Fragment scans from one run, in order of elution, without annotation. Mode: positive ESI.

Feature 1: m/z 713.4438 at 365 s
> 15 %: [713.447]

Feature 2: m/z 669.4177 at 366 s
> 15 %: [669.419]
≤ 15 %: [622.021]

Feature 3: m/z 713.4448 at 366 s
> 15 %: [713.444]

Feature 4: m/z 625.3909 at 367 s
> 15 %: [622.029 / 623.031]
≤ 15 %: [540.008 / 625.394 / 477.990 / 475.996 / 558.016]

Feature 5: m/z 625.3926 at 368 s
> 15 %: [622.029 / 623.032]
≤ 15 %: [540.006 / 625.392 / 477.990 / 558.018 / 393.973]

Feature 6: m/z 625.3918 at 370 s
> 15 %: [622.029 / 623.032]
≤ 15 %: [540.007 / 477.991 / 558.018]

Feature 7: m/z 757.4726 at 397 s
> 15 %: [757.469]
≤ 15 %: [140.069]

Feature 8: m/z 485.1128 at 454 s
> 15 %: [485.113]
≤ 15 %: [301.064]

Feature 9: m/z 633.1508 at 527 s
> 15 %: [633.151]
≤ 15 %: [357.070 / 355.073 / 223.064 / 301.058 / 267.001 / 184.887 / 282.052 / 281.054 / 283.052 / 284.815 / 287.011 / 285.010 / 299.068 / 297.084 / 356.071 / 267.996 / 359.067 / 209.027 / 431.081 / 151.041 / 346.805]

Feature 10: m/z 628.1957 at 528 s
> 15 %: [355.070 / 223.063 / 356.071 / 281.052 / 266.999 / 371.103 / 299.061 / 285.010 / 341.019 / 282.052 / 357.069]
≤ 15 %: [207.034 / 429.085 / 268.002 / 149.045 / 224.065 / 373.095 / 625.389 / 359.029 / 225.044 / 372.101 / 297.084 / 342.021 / 268.988 / 286.010 / 625.041 / 358.068 / 360.030 / 208.033 / 431.081 / 73.047 / 301.063 / 283.045 / 300.061 / 324.985 / 287.008]

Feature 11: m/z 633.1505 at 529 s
> 15 %: [633.150]
≤ 15 %: [223.063 / 357.067 / 358.068 / 73.047 / 355.070 / 356.069 / 281.052 / 343.014 / 267.999 / 268.995 / 225.065 / 285.010 / 301.058 / 266.999 / 342.016 / 374.100 / 224.065 / 300.063 / 282.049 / 373.102 / 226.061 / 341.029 / 359.040 / 269.992 / 361.015 / 431.084 / 283.050]

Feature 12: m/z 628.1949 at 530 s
> 15 %: [355.071 / 356.073 / 223.064 / 266.998 / 285.011 / 357.071 / 281.051 / 207.035 / 268.003 / 299.066 / 341.017 / 225.044]
≤ 15 %: [297.084 / 149.046 / 625.039 / 224.063 / 359.024 / 371.104 / 625.397 / 282.051 / 268.998 / 286.020 / 147.070 / 184.888]

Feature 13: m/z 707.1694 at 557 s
> 15 %: [707.170]
≤ 15 %: [357.067 / 355.069 / 225.059 / 184.891 / 356.068 / 281.055 / 223.067 / 429.083 / 225.037 / 285.005 / 361.033 / 430.091 / 431.079 / 190.905 / 268.991]

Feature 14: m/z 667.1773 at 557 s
> 15 %: [341.019 / 359.028 / 147.064 / 355.069 / 342.019 / 221.086 / 429.088 / 225.042 / 343.014 / 149.044]
≤ 15 %: [281.055 / 73.048 / 360.032 / 496.262 / 431.087 / 267.001 / 207.033 / 430.096 / 285.009 / 223.064 / 362.023 / 299.065 / 495.263 / 356.068 / 361.024 / 239.093 / 184.890 / 209.033 / 222.087 / 227.042 / 148.070 / 286.009 / 268.003 / 284.811 / 324.985 / 300.060]

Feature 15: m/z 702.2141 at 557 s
> 15 %: [355.071 / 281.052 / 223.065 / 356.070 / 341.018 / 357.070 / 371.100 / 429.090 / 266.999 / 299.065 / 359.032]
≤ 15 %: [372.108 / 373.101 / 225.044 / 149.046 / 431.090 / 297.083 / 207.032 / 300.065 / 147.066 / 282.055 / 445.120 / 342.024 / 285.014 / 343.014 / 283.045 / 73.046 / 358.065 / 224.066 / 430.090 / 361.028 / 268.996 / 268.002 / 360.035 / 298.088 / 559.531]

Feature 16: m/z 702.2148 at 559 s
> 15 %: [355.070 / 341.020 / 281.050 / 299.063 / 356.073 / 223.064 / 371.097 / 285.013 / 267.002 / 184.887 / 429.090 / 430.089 / 80.947 / 359.025 / 286.014 / 147.068 / 346.790]

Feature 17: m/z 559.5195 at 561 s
> 15 %: [559.518 / 184.889]
≤ 15 %: [284.815 / 346.789 / 242.849 / 344.767]

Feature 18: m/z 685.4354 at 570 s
> 15 %: [685.438]
≤ 15 %: [355.070 / 184.883]

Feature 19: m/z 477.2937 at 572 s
> 15 %: [253.044 / 309.106 / 365.167 / 254.048]
≤ 15 %: [461.263 / 147.116 / 310.110 / 184.887 / 366.166 / 91.055 / 363.171 / 177.011 / 251.047 / 80.950]

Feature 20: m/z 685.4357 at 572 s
> 15 %: [685.435]
≤ 15 %: [284.814 / 355.070 / 90.978 / 342.777]

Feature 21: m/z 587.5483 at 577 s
> 15 %: [587.546]
≤ 15 %: [184.890 / 558.022 / 80.949 / 559.033 / 285.813]

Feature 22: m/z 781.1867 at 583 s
> 15 %: [781.187]
≤ 15 %: [357.070 / 356.073 / 355.072 / 373.100 / 299.077 / 341.016 / 372.105 / 361.025 / 282.051 / 147.067 / 207.030 / 224.063 / 281.047 / 358.072 / 431.089 / 371.106 / 559.508 / 719.078 / 267.006 / 284.814 / 225.052 / 268.988 / 267.996]

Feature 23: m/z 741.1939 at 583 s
> 15 %: [281.051 / 341.018 / 299.063 / 221.085 / 147.066 / 282.052 / 359.030 / 342.014 / 149.046 / 415.039 / 326.967 / 207.033 / 355.070 / 429.090 / 343.017 / 285.012]
≤ 15 %: [416.040 / 301.064 / 344.976 / 225.045 / 300.063 / 360.027 / 356.070 / 283.043 / 167.055 / 239.095 / 267.000 / 222.085 / 503.106 / 361.026 / 342.773 / 73.047 / 417.038 / 430.098 / 504.109 / 327.963]

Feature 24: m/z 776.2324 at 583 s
> 15 %: [355.071 / 281.053 / 341.021 / 356.070 / 371.103 / 429.091 / 267.000 / 223.065 / 359.026 / 357.070 / 299.060]
≤ 15 %: [445.118 / 297.082 / 147.067 / 342.018 / 372.102 / 343.017 / 207.033 / 283.050 / 373.094 / 300.060 / 446.119 / 285.009 / 431.089 / 430.093 / 73.047 / 355.024 / 282.045 / 503.111 / 224.061 / 225.044 / 360.032 / 149.045 / 226.045 / 287.005 / 284.817]

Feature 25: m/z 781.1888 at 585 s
> 15 %: [781.187]
≤ 15 %: [355.072 / 356.070 / 357.073 / 281.051 / 343.017 / 224.069 / 358.070 / 371.100 / 431.087 / 301.061 / 342.021 / 284.817 / 267.006 / 226.952 / 207.034 / 223.063 / 341.022 / 225.062]

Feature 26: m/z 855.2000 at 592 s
> 15 %: [855.205]
≤ 15 %: [355.070 / 342.774 / 284.812 / 357.073 / 400.735 / 223.067 / 371.100]

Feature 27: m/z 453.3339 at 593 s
> 15 %: [187.038 / 184.891]
≤ 15 %: [188.039 / 453.333 / 166.120 / 205.047]

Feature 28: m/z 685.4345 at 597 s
> 15 %: [685.436]
≤ 15 %: [284.813 / 342.773 / 147.066 / 343.776 / 218.924]

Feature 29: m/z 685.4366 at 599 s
> 15 %: [685.436]
≤ 15 %: [216.921 / 158.964 / 352.804 / 284.819 / 184.888 / 206.895 / 331.268]

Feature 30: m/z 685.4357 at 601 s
> 15 %: [685.436]
≤ 15 %: [342.771 / 80.949 / 284.814 / 190.903 / 216.924 / 683.472 / 341.033 / 218.923]

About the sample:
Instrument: maXis
Sample: method: C18 RP-UHPLC, Bruker maXis Impact; run type: blank
Dataset: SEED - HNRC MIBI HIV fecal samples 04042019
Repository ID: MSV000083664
